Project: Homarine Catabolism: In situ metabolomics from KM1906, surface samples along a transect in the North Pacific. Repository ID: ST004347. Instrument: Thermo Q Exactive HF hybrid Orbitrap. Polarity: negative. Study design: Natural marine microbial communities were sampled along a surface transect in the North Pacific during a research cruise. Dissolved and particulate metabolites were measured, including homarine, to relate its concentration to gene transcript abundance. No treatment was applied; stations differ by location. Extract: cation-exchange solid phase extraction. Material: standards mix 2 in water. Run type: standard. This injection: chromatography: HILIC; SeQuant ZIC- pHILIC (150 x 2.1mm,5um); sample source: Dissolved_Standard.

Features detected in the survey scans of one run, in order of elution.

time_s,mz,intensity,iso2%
136,122.071,1.9e5,-
136,71.013,1.4e5,-
136,102.055,1.2e5,-
136,211.062,7.9e4,-
137,122.966,1.2e5,-
137,167.057,9.6e4,-
138,82.960,7.0e4,-
139,61.017,3.4e5,-
139,132.056,1.1e5,-
139,170.996,7.8e4,-
139,112.998,7.6e4,-
139,123.974,6.7e4,-
140,593.172,2.7e5,-
140,212.240,1.8e5,-
140,332.059,7.3e4,-
141,380.065,2.6e5,-
142,358.057,1.5e5,-
142,135.035,1.1e5,-
143,154.946,3.3e5,-
144,227.067,9.8e4,-
144,283.629,9.5e4,-
144,144.975,6.9e4,-
145,228.932,1.4e5,-
145,112.984,9.9e4,-
145,212.131,1.8e5,-
145,594.174,8.6e4,-
145,206.163,7.7e4,-
145,129.055,6.6e4,-
145,206.046,6.2e4,-
146,359.078,2.3e5,-
147,169.098,8.5e4,-
147,107.049,7.0e4,-
148,146.097,1.1e5,-
148,135.970,6.5e4,-
149,227.202,8.8e4,-
150,281.249,8.0e4,-
150,123.901,7.6e4,-
151,337.906,1.9e5,-
151,339.904,9.5e4,-
151,138.019,9.3e4,-
